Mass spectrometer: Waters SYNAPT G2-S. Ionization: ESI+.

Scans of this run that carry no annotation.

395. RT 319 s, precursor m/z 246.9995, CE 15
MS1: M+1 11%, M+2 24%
103.057  9
130.910  14
132.902  61
147.908  21
149.907  100
150.915  43
167.860  13
167.917  49
168.916  12
190.934  42

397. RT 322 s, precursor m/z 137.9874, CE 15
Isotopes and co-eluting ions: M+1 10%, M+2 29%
96.962  100
98.960  47
98.984  46

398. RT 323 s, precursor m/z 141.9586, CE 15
84.080  100
102.014  72
115.053  53

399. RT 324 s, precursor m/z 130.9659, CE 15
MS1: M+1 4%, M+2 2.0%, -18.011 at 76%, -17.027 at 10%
83.939  41
98.961  100
108.001  51
108.935  59

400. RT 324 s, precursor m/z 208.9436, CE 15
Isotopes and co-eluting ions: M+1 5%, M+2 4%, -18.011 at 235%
84.961  57
125.965  26
133.900  27
135.875  36
138.157  25
149.906  100
150.905  37
150.916  49
151.114  38
167.915  51

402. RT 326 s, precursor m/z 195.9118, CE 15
73.937  24
83.084  87
113.965  21
116.964  100
120.952  32
153.910  52
157.167  24
163.124  37
164.139  19

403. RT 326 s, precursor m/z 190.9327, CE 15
77.039  36
86.957  38
107.049  100
135.047  44
140.051  72
168.943  59
183.987  74
188.862  92

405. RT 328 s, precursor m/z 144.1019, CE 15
60.986  55
98.095  43
144.100  100
144.104  69

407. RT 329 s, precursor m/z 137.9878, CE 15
96.960  100
97.969  22
98.961  22
128.722  46

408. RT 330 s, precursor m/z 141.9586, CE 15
118.969  100

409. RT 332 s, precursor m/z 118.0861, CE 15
118.085  100

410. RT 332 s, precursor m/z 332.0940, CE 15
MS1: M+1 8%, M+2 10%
132.088  44
132.903  44
156.888  44
165.876  62
200.074  68
218.843  38
226.062  49
232.828  74
249.834  100
269.848  47

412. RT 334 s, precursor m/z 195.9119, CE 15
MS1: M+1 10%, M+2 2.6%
73.943  72
108.963  98
113.961  72
132.063  40
138.015  74
143.080  100
158.048  68
177.974  47

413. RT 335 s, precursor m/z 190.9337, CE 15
71.940  39
77.039  37
91.962  100
97.120  47
100.935  50
107.049  97
118.041  45
128.060  63
167.117  37

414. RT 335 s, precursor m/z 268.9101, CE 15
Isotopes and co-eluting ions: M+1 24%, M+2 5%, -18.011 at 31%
66.035  60
73.977  52
121.101  75
140.876  81
149.910  54
153.866  73
156.041  85
165.970  48
192.918  48
229.916  100

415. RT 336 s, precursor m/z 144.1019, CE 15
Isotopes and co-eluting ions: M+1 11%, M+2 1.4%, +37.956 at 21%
64.411  20
72.791  34
144.105  100

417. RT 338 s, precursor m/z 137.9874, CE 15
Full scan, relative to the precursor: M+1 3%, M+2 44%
59.772  89
63.474  100
65.311  54
96.962  57
98.962  40
99.200  57
120.675  43

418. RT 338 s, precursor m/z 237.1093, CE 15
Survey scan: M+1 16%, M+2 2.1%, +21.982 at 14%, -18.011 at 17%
111.958  10
121.077  11
132.903  100
133.912  44
149.907  58
150.916  14
151.923  33
167.918  33
168.925  17
210.886  20

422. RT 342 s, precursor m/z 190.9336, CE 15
107.050  76
123.095  63
135.040  58
135.046  100
138.852  78
151.028  46
173.927  54

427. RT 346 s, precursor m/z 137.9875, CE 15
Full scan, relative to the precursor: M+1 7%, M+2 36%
55.935  31
80.975  34
93.059  42
110.072  100
116.107  65
120.860  26

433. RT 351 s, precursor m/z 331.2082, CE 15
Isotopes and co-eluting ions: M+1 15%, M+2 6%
201.852  5
217.843  8
233.830  4
235.990  5
248.862  6
249.830  14
258.136  4
268.845  4
298.292  10
331.209  100

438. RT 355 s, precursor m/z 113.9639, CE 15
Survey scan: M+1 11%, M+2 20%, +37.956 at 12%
86.870  100
112.426  88

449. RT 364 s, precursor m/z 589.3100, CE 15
56.071  19
116.069  20
157.083  16
222.129  22
361.049  21
447.909  18
460.267  17
465.785  42
518.273  19
589.306  100

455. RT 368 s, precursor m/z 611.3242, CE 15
68.928  23
165.070  5
185.098  5
341.304  7
342.310  5
425.326  9
446.011  4
502.322  5
506.363  5
611.325  100

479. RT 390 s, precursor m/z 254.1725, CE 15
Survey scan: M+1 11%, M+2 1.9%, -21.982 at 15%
59.031  62
133.913  59
137.869  84
150.914  56
154.068  72
167.917  100
171.932  84
183.089  72
209.110  53
254.171  59

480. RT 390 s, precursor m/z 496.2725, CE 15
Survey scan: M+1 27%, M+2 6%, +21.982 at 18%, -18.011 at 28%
126.020  61
145.103  60
165.069  60
184.076  58
208.066  58
230.238  68
276.982  55
317.220  53
337.249  100
460.295  50

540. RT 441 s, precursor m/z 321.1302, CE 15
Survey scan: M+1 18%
93.069  61
98.007  81
103.056  51
124.999  73
158.026  57
178.047  47
179.980  97
195.067  51
240.062  47
282.207  100

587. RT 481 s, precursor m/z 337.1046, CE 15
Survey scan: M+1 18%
139.007  4
163.865  4
171.194  5
174.104  6
191.070  11
230.114  5
265.789  4
292.175  6
301.254  6
337.104  100

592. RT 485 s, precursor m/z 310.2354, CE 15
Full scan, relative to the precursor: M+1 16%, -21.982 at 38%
66.003  47
122.061  37
184.108  34
209.098  33
211.987  43
226.219  53
278.284  42
294.280  100
296.289  34
310.237  62

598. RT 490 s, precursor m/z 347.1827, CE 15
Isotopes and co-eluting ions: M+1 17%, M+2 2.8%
51.989  18
142.966  18
180.100  17
225.113  29
294.101  27
303.188  41
312.821  16
330.317  18
333.207  26
347.181  100

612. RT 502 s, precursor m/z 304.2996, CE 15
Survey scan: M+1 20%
80.050  3
304.300  100

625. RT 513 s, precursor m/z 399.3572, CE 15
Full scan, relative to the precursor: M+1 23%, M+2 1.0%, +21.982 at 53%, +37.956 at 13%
125.000  15
184.073  57
226.219  12
264.267  100
265.272  24
296.295  73
297.296  32
364.281  73
364.290  20
365.285  35

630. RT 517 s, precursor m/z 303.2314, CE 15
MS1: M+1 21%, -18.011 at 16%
105.068  77
135.116  59
136.932  82
137.962  56
145.100  100
147.116  77
163.139  65
173.097  56
176.110  56
241.019  55

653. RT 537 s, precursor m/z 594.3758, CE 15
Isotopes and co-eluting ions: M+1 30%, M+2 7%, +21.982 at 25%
86.096  23
125.000  10
184.074  100
185.099  6
313.272  11
337.277  10
460.161  9
518.361  6
565.326  7
594.375  23

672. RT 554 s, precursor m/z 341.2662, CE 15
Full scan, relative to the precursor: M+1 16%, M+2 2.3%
341.267  100

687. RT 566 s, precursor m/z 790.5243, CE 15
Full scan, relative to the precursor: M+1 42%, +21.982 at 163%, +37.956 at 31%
86.097  8
125.001  7
184.073  100
185.077  15
649.518  29
650.521  11
651.534  62
652.537  24
790.514  10
790.531  33

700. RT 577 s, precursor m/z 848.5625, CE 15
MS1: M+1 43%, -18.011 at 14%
86.096  7
125.000  6
184.073  100
185.077  7
408.214  4
848.562  39

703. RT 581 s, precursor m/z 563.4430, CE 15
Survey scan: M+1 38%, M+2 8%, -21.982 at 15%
250.251  1
264.269  1
301.119  2
435.300  2
491.292  1
547.353  2
563.443  100

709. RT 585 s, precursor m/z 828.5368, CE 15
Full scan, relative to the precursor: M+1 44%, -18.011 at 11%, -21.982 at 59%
184.073  44
557.381  13
643.454  13
644.456  46
645.461  21
645.485  14
768.448  24
769.462  39
770.463  14
828.536  100

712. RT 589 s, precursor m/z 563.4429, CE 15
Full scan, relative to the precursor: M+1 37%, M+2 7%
104.105  1
140.069  1
144.080  1
184.075  1
185.076  2
264.269  4
309.279  19
310.286  4
354.335  5
563.442  100

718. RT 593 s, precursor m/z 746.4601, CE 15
184.073  10
265.255  6
604.536  7
604.549  8
605.471  3
605.549  100
606.551  41
607.544  5
607.562  7
746.458  17

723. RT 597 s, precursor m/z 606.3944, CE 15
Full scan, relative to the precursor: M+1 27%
51.074  3
184.075  3
189.127  3
359.284  3
481.192  6
489.356  5
535.004  3
563.450  4
564.452  3
606.394  100

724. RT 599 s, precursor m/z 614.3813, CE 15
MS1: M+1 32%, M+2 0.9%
137.061  39
159.119  27
213.167  22
264.269  100
282.273  33
327.087  22
360.687  24
453.437  22
597.389  36
614.375  79

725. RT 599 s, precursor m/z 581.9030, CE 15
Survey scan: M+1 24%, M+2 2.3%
119.086  44
240.121  41
264.270  100
300.296  43
394.251  43
462.308  59
507.224  54
552.158  59
566.416  71
568.903  97

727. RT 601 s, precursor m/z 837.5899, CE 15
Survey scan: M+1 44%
86.097  7
125.000  6
184.073  100
185.076  5
654.613  5
778.609  5
804.554  6
805.557  4
820.550  3
837.591  55

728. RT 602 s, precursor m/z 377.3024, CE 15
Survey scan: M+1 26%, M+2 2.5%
82.064  12
125.000  35
135.116  8
184.073  100
250.251  72
250.256  35
251.253  27
264.271  14
343.314  10
377.302  95

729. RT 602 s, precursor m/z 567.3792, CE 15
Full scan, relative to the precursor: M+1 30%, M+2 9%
147.114  24
149.076  25
223.111  24
277.176  24
283.251  20
364.320  24
440.262  51
441.361  23
567.371  80
567.383  100

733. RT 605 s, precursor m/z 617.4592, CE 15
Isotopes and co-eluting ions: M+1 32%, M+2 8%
184.073  4
250.254  4
264.268  17
264.273  4
296.830  4
321.736  4
399.679  6
546.649  4
552.469  5
617.459  100

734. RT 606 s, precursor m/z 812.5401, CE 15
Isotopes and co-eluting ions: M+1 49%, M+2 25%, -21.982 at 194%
86.096  8
125.000  6
184.073  100
185.078  4
541.387  9
629.476  8
724.453  7
753.468  3
796.546  5
812.540  14

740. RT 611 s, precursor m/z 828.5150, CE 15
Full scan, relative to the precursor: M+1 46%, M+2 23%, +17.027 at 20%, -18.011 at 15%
86.097  8
125.001  6
184.073  100
645.492  6
646.489  7
647.492  5
647.505  4
769.489  7
771.448  5
828.525  21

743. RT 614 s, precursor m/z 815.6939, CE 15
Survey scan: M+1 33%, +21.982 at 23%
86.097  8
125.000  5
184.073  100
185.077  13
815.691  10

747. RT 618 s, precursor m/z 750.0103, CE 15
89.058  4
151.110  4
184.073  100
185.077  13
607.556  4
626.596  3
627.583  3
627.598  4
640.222  3
709.969  3

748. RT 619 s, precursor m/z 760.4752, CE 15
79.055  2
86.097  15
124.999  8
136.987  4
184.074  100
185.077  6
466.481  2
619.466  2
621.485  6
623.515  3

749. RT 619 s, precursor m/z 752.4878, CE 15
86.097  6
125.002  9
184.073  100
185.074  2
441.295  5
579.272  3
671.828  2

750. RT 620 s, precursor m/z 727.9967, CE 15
60.082  26
184.070  100
321.020  32
341.308  54
364.266  29
367.315  29
449.706  30
489.387  26
589.478  55
606.458  29

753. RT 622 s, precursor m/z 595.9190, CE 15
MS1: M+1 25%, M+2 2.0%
89.060  26
181.208  100
181.827  33
181.955  24
289.161  15
375.200  18
513.379  20
587.406  21
587.905  36
595.922  35

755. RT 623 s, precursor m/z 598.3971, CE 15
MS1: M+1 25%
131.086  11
187.151  10
219.175  10
284.272  11
303.143  9
392.074  8
518.969  10
559.715  8
581.433  11
598.397  100

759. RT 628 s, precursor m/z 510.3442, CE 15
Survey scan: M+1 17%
134.011  100
185.101  37
189.094  98
283.200  75
327.309  62
346.303  96
375.323  44
383.394  52
450.174  63
462.040  81

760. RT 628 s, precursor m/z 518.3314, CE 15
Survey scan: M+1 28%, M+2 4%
67.051  45
161.129  47
184.126  52
211.152  55
264.264  53
460.209  95
502.502  100
504.092  60
504.411  52
507.041  56

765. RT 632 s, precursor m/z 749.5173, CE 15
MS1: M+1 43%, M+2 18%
151.075  17
184.074  100
264.269  16
320.258  17
359.267  17
405.759  28
416.359  17
626.581  73
691.420  18
749.522  40
